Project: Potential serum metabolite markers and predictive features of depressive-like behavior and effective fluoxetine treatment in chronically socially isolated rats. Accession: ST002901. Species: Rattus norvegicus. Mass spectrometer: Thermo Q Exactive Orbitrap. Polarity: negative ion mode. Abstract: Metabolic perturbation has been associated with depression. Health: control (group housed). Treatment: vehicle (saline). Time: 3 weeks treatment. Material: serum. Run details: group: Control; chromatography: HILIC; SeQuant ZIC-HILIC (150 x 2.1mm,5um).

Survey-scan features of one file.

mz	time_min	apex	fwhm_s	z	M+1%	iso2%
118.082	16.16	1.7e5	13	-	-	-
133.015	16.16	1.6e5	16	-	-	-
93.047	16.16	1.2e5	13	-	-	-
117.021	16.16	9.9e4	49	-	-	-
108.058	16.16	7.3e4	13	-	-	-
231.061	16.16	6.6e4	16	-	-	-
274.011	16.16	6.2e4	16	-	-	-
363.051	16.16	6.1e4	13	-	-	-
518.120	16.16	5.7e4	13	-	-	-
508.165	16.16	5.4e4	13	-	-	-
399.101	16.16	5.4e4	20	-	-	-
294.990	16.16	5.3e4	23	-	-	-
109.042	16.16	5.0e4	13	-	-	-
165.079	16.16	4.7e4	13	-	-	-
209.998	16.16	3.9e4	16	-	-	-
81.046	16.16	3.8e4	13	-	-	-
216.136	16.16	3.2e4	16	-	-	-
73.030	16.16	2.9e4	23	-	-	-
244.094	16.16	2.6e4	16	-	-	-
176.045	16.16	2.6e4	20	-	-	-
517.176	16.16	2.5e4	13	-	-	-
372.062	16.16	2.4e4	10	-	-	-
409.057	16.16	2.4e4	13	-	-	-
262.998	16.16	2.3e4	16	-	-	-
165.057	16.16	1.8e4	36	-	-	-
347.088	16.16	1.7e4	13	-	-	-
166.045	16.16	1.5e4	26	-	-	-
268.043	16.16	1.5e4	13	-	-	-
158.047	16.16	1.4e4	115	-	-	-
164.892	16.16	1.4e4	29	-	-	-
72.009	16.16	1.3e4	16	-	-	-
165.031	16.16	1.3e4	36	-	-	-
284.020	16.16	1.3e4	16	-	-	-
378.241	16.16	1.1e4	29	-	-	-
157.088	16.16	1.0e4	98	-	-	-
191.057	16.16	9.6e3	69	-	-	-
580.780	16.16	8.3e3	16	-	-	-
61.988	16.22	4.4e5	20	-	-	-
212.021	16.22	6.0e4	23	-	-	-
154.114	16.22	4.4e4	16	-	-	-
226.070	16.22	3.9e4	13	-	-	-
408.113	16.22	2.4e4	10	-	-	-
290.037	16.22	2.2e4	23	-	-	-
221.031	16.22	1.3e4	46	-	-	-
224.078	16.22	1.1e4	33	-	-	-
94.006	16.22	1.0e4	151	-	-	-
165.020	16.22	9.2e3	23	-	-	-
239.040	16.27	1.1e5	26	-	-	-
89.048	16.27	8.3e4	39	-	-	-
316.115	16.27	1.7e4	59	-	-	-
127.005	16.27	8.9e3	59	-	-	-
146.967	16.33	1.4e5	10	-	-	-
155.875	16.33	6.6e4	16	-	-	-
260.125	16.33	3.0e4	13	-	-	-
84.944	16.33	1.1e4	214	-	-	-
174.003	16.38	2.1e5	13	-	-	-
266.076	16.38	5.9e4	42	-	-	-
103.041	16.44	5.7e5	56	-	-	-
201.039	16.44	3.6e5	30	1	5	-
91.029	16.44	2.7e5	30	-	-	-
269.088	16.44	1.5e5	36	-	-	-
131.078	16.44	9.1e4	10	-	-	-
285.118	16.44	6.0e4	23	-	-	-
88.041	16.44	1.4e4	148	-	-	-
247.044	16.44	9.6e3	23	-	-	-
521.327	16.49	4.3e5	13	-	-	-
263.136	16.49	3.0e5	13	1	6	-
369.198	16.49	1.7e5	13	-	-	-
182.110	16.49	1.7e5	13	-	-	-
132.081	16.49	1.4e5	13	-	-	-
319.034	16.49	1.4e5	16	-	-	-
273.029	16.49	1.2e5	13	-	-	-
114.057	16.49	1.0e5	13	-	-	-
209.082	16.49	8.8e4	13	-	-	-
437.248	16.49	8.6e4	13	-	-	-
165.090	16.49	6.8e4	10	-	-	-
447.140	16.49	4.6e4	13	-	-	-
383.193	16.49	4.2e4	13	-	-	-
251.100	16.49	4.0e4	13	-	-	-
557.304	16.49	4.0e4	16	-	-	-
584.323	16.49	3.7e4	16	-	-	-
287.084	16.49	2.7e4	13	-	-	-
236.100	16.49	2.7e4	16	-	-	-
303.062	16.49	2.5e4	13	-	-	-
148.992	16.49	2.3e4	115	-	-	-
415.203	16.49	2.0e4	13	-	-	-
171.103	16.49	1.8e4	59	-	-	-
410.211	16.49	1.7e4	13	-	-	-
161.023	16.49	1.7e4	115	-	-	-
77.016	16.49	1.7e4	46	-	-	-
123.029	16.49	1.5e4	20	-	-	-
157.052	16.49	1.4e4	167	-	-	-
78.959	16.49	1.0e4	86	-	-	-
89.048	16.54	8.0e4	62	-	-	-
211.079	16.54	2.6e4	16	-	-	-
131.045	16.54	2.2e4	23	-	-	-
191.929	16.54	1.3e4	26	-	-	-
152.036	16.54	1.0e4	72	-	-	-
202.120	16.60	2.2e5	13	-	-	-
89.003	16.60	8.2e4	23	-	-	-
